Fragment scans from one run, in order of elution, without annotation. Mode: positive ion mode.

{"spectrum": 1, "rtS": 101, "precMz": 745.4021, "peakList": {"105.1024": 47, "247.1771": 45, "263.1713": 47, "334.2064": 64, "350.2037": 42, "465.2292": 58, "481.2286": 49, "737.4037": 999, "738.4058": 368, "739.4104": 84}}

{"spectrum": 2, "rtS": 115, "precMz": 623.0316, "peakList": {"289.9435": 194, "331.9532": 267, "393.9706": 447, "413.9771": 199, "455.9883": 289, "475.9947": 341, "477.9900": 394, "540.0064": 742, "558.0175": 259, "623.0311": 999}}

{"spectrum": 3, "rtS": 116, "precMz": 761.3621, "peakList": {"247.1754": 58, "340.1553": 32, "441.1947": 55, "489.1887": 37, "655.2531": 31, "737.4037": 45, "753.3987": 83, "754.3984": 60, "755.4067": 47, "761.3604": 999}}

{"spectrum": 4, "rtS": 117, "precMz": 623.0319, "peakList": {"331.9539": 216, "393.9709": 520, "413.9763": 296, "415.9743": 195, "455.9880": 284, "475.9942": 336, "477.9908": 418, "540.0068": 872, "558.0182": 286, "623.0339": 999}}

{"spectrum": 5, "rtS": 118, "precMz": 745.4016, "peakList": {"86.0600": 32, "105.1021": 31, "247.1768": 42, "334.2085": 63, "350.2037": 60, "465.2323": 52, "481.2258": 32, "737.4037": 999, "738.4065": 354, "739.4103": 88}}

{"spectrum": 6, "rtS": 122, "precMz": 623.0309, "peakList": {"289.9438": 188, "331.9532": 282, "393.9710": 473, "413.9761": 302, "455.9877": 254, "475.9958": 353, "477.9909": 466, "540.0068": 833, "558.0172": 312, "623.0326": 999}}

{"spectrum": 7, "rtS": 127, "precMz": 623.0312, "peakList": {"331.9543": 271, "393.9710": 410, "413.9774": 275, "415.9725": 237, "455.9877": 335, "475.9932": 320, "477.9895": 489, "540.0075": 830, "558.0164": 329, "623.0319": 999}}

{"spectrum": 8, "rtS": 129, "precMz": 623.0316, "peakList": {"331.9538": 208, "351.9597": 214, "393.9699": 389, "413.9762": 222, "455.9885": 256, "475.9946": 299, "477.9899": 415, "540.0065": 771, "558.0179": 220, "623.0319": 999}}

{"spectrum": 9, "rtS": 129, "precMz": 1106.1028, "peakList": {"737.4033": 999, "738.4062": 372, "739.4097": 83}}

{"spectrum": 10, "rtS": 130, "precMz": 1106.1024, "peakList": {"737.4030": 999, "738.4069": 342, "739.4094": 86}}

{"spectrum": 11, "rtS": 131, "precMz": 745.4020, "peakList": {"86.0593": 27, "131.0809": 30, "247.1770": 52, "334.2083": 76, "350.2039": 27, "465.2314": 55, "719.3973": 27, "737.4042": 999, "738.4069": 346, "739.4081": 72}}

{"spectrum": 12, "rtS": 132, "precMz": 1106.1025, "peakList": {"737.4038": 999, "738.4067": 326, "739.4103": 87}}

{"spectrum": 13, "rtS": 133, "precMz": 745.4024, "peakList": {"89.1074": 21, "105.1015": 22, "247.1768": 57, "334.2085": 60, "465.2326": 32, "649.3008": 27, "737.4034": 999, "738.4067": 375, "739.4102": 68}}

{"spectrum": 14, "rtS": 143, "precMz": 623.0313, "peakList": {"331.9540": 289, "351.9619": 186, "393.9717": 351, "413.9767": 253, "455.9868": 219, "475.9935": 254, "477.9893": 401, "540.0068": 675, "558.0170": 245, "623.0314": 999}}

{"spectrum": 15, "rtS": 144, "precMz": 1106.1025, "peakList": {"737.4037": 999, "738.4065": 359, "739.4098": 95}}

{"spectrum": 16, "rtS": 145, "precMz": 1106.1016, "peakList": {"737.4036": 999, "738.4062": 374, "739.4105": 98}}

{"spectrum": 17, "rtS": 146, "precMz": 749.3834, "peakList": {"89.1073": 29, "247.1767": 90, "334.2084": 94, "465.2319": 88, "489.1882": 23, "655.2536": 23, "737.4037": 999, "738.4069": 359, "739.4086": 94, "743.3508": 21}}

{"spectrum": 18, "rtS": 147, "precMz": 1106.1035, "peakList": {"737.4033": 999, "738.4061": 359, "739.4089": 96}}

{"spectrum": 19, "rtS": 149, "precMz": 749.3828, "peakList": {"86.0599": 22, "89.1069": 24, "247.1764": 86, "334.2086": 109, "465.2306": 83, "489.1912": 23, "719.3936": 25, "737.4030": 999, "738.4068": 359, "739.4093": 88}}

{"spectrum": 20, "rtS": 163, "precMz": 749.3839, "peakList": {"89.1072": 23, "247.1763": 71, "334.2093": 79, "465.2318": 62, "737.4037": 999, "738.4066": 350, "739.4102": 89}}

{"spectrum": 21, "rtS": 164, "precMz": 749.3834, "peakList": {"247.1759": 69, "334.2078": 78, "465.2302": 55, "737.4039": 999, "738.4071": 361, "739.4088": 88, "743.3503": 22}}

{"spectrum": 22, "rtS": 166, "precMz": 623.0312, "peakList": {"331.9533": 239, "393.9712": 386, "413.9791": 212, "415.9730": 197, "455.9886": 313, "475.9929": 277, "477.9910": 422, "540.0071": 741, "558.0176": 319, "623.0325": 999}}

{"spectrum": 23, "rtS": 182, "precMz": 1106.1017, "peakList": {"737.4033": 999, "738.4054": 377, "739.4085": 90}}

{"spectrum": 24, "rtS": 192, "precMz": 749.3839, "peakList": {"89.1069": 37, "131.0812": 37, "200.1397": 30, "244.1662": 39, "247.1762": 94, "334.2090": 118, "465.2314": 67, "737.4034": 999, "738.4063": 353, "739.4103": 86}}

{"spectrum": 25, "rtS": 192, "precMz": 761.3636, "peakList": {"89.1068": 33, "247.1764": 93, "340.1577": 37, "737.4044": 145, "759.3823": 42, "761.3608": 999}}

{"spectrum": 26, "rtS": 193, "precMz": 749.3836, "peakList": {"89.1074": 27, "244.1649": 27, "247.1759": 90, "334.2082": 84, "465.2307": 58, "737.4034": 999, "738.4056": 370, "739.4099": 72}}

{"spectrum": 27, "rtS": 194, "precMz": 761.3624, "peakList": {"247.1754": 84, "489.1925": 41, "737.4021": 125, "761.3612": 999}}

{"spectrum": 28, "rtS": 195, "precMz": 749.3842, "peakList": {"89.1067": 22, "200.1410": 27, "244.1646": 40, "247.1770": 80, "334.2086": 92, "465.2308": 54, "737.4035": 999, "738.4069": 376, "739.4125": 83, "747.3574": 34}}

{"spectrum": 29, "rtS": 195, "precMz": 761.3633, "peakList": {"247.1771": 98, "441.1933": 52, "737.4056": 145, "738.4116": 44, "761.3623": 999}}

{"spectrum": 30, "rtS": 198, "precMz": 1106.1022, "peakList": {"737.4038": 999, "738.4067": 364, "739.4083": 89}}

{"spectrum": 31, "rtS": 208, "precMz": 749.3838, "peakList": {"200.1397": 84, "244.1653": 54, "247.1750": 93, "334.2082": 66, "465.2283": 47, "737.4026": 999, "738.4055": 358, "739.4078": 104, "747.3583": 60, "749.3889": 124}}

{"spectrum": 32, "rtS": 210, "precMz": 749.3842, "peakList": {"200.1390": 60, "244.1652": 101, "247.1765": 78, "334.2071": 99, "465.2306": 53, "737.4031": 999, "738.4062": 350, "739.4082": 100, "747.3580": 61, "749.3894": 101}}

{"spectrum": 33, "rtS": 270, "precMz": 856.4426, "peakList": {"155.0817": 125, "186.1239": 171, "284.1242": 998, "285.1274": 136, "369.2137": 283, "397.2090": 580, "398.2117": 101, "496.2773": 129, "643.3301": 146, "856.4400": 999}}

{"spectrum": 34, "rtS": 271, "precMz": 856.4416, "peakList": {"155.0814": 116, "186.1239": 152, "284.1237": 986, "285.1273": 128, "369.2137": 284, "397.2084": 513, "398.2108": 92, "496.2772": 119, "643.3292": 149, "856.4396": 999}}

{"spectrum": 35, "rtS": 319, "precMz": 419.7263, "peakList": {"70.0653": 596, "155.0816": 258, "183.1489": 130, "213.0871": 92, "217.1334": 167, "230.1133": 999, "231.1161": 105, "245.1285": 103, "337.2229": 70, "365.2180": 129}}

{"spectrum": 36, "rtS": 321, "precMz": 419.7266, "peakList": {"70.0654": 562, "155.0816": 271, "183.1496": 136, "213.0872": 95, "217.1336": 146, "230.1134": 999, "231.1165": 107, "245.1286": 98, "337.2232": 71, "365.2187": 126}}

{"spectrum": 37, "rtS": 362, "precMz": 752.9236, "peakList": {"215.1391": 999, "216.1420": 135, "226.1188": 146, "316.1864": 122, "340.1610": 277, "360.1917": 121, "453.2460": 172, "653.3613": 626, "654.3627": 211, "752.9203": 533}}

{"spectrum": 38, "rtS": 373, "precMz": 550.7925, "peakList": {"70.0654": 305, "136.0756": 172, "155.0813": 138, "183.1494": 134, "217.1335": 104, "230.1133": 999, "231.1163": 106, "235.1441": 123, "263.1389": 112, "337.2232": 161}}

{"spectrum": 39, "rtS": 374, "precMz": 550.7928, "peakList": {"70.0652": 312, "136.0756": 175, "155.0815": 129, "183.1490": 125, "217.1335": 101, "230.1133": 999, "231.1163": 104, "235.1439": 121, "263.1388": 117, "337.2234": 168}}

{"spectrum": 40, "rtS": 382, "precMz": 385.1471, "peakList": {"70.0655": 127, "86.0966": 53, "97.0771": 40, "195.0624": 34, "213.0736": 59, "281.0999": 55, "385.1471": 999}}

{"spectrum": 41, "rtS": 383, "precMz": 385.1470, "peakList": {"70.0653": 132, "86.0967": 69, "195.0622": 49, "281.1003": 50, "299.1125": 50, "385.1467": 999}}

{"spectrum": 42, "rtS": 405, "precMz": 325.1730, "peakList": {"297.1799": 52, "325.1731": 999}}

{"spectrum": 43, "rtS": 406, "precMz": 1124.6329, "peakList": {"342.1806": 86, "344.1811": 119, "455.2641": 98, "472.2385": 61, "583.3235": 243, "584.3269": 61, "781.4598": 124, "926.4963": 330, "927.4997": 170, "1124.6326": 999}}

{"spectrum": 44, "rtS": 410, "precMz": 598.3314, "peakList": {"70.0652": 20, "152.0331": 28, "251.1727": 37, "296.1470": 127, "297.1788": 38, "325.1729": 999, "326.1765": 141, "327.1416": 47}}

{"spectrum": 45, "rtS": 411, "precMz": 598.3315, "peakList": {"251.1725": 26, "296.1470": 122, "297.1782": 41, "325.1730": 999, "326.1764": 150, "327.1407": 49}}

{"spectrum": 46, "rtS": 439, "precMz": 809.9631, "peakList": {"70.0654": 34, "200.1385": 33, "228.1347": 26, "263.1385": 226, "264.1424": 36, "360.1915": 999, "361.1945": 207, "362.1970": 29, "459.2588": 37, "809.9623": 201}}

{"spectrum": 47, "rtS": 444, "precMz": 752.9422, "peakList": {"70.0654": 60, "72.0805": 32, "126.0554": 29, "195.1132": 26, "263.1396": 254, "264.1421": 48, "360.1915": 999, "361.1958": 183, "459.2581": 30, "752.9402": 203}}

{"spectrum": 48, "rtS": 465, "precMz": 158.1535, "peakList": {"102.0913": 197, "158.1534": 999}}

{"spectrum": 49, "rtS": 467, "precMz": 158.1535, "peakList": {"102.0912": 191, "158.1536": 999}}

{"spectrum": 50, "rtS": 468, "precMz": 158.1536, "peakList": {"102.0912": 215, "158.1536": 999}}

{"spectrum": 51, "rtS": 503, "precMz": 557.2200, "peakList": {"70.0655": 78, "195.0626": 423, "213.0733": 201, "281.0997": 646, "282.1039": 84, "299.1107": 244, "367.1356": 244, "385.1471": 101, "471.1842": 51, "557.2189": 999}}

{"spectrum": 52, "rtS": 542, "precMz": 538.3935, "peakList": {"95.0342": 92, "108.0416": 79, "122.0576": 50, "179.1272": 201, "211.1184": 138, "223.1420": 260, "265.1878": 999, "266.1938": 237, "296.1938": 911, "297.1965": 135}}

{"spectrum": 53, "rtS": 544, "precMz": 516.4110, "peakList": {"83.0732": 84, "99.0915": 585, "100.0966": 40, "183.1478": 89, "207.1844": 59, "225.1957": 217, "226.2035": 248, "227.2080": 42, "243.2061": 999, "244.2112": 224}}

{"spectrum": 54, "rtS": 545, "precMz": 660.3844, "peakList": {"105.0694": 999, "106.0728": 68, "111.0436": 40, "121.0643": 460, "129.0540": 92, "147.0647": 87, "244.2140": 62, "267.1224": 134, "387.1790": 365, "388.1829": 93}}

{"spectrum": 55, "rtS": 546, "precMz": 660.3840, "peakList": {"105.0695": 999, "106.0728": 67, "111.0433": 45, "121.0643": 461, "129.0540": 89, "147.0647": 76, "244.2142": 79, "267.1220": 140, "387.1798": 337, "388.1824": 72}}

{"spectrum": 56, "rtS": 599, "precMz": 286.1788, "peakList": {"72.0809": 71, "86.0600": 168, "114.0558": 76, "131.0812": 96, "158.0593": 121, "159.0667": 130, "175.0627": 74, "184.0760": 120, "198.0907": 172, "286.1792": 999}}

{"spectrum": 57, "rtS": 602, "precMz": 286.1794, "peakList": {"86.0593": 146, "131.0812": 64, "157.1451": 66, "158.0603": 112, "159.0663": 96, "172.0740": 74, "175.0624": 80, "184.0747": 122, "198.0912": 123, "286.1796": 999}}

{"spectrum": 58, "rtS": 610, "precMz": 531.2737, "peakList": {"91.0541": 30, "119.0851": 999, "120.0881": 77, "133.0644": 111, "135.0804": 21, "263.1281": 55, "397.2003": 20, "529.2771": 180, "531.2742": 97}}

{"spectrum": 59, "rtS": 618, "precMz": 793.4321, "peakList": {"69.0334": 13, "155.0694": 17, "793.4333": 999}}

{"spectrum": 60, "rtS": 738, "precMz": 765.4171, "peakList": {"331.1727": 14, "765.4160": 999}}

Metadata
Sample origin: Burkholderia cenocepacia
Mass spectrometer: impact II
This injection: medium: M9 minimal medium; method: positive mode, impact II; genotype: wild type; strain: K56-2; extract: C18 SPE
Dataset: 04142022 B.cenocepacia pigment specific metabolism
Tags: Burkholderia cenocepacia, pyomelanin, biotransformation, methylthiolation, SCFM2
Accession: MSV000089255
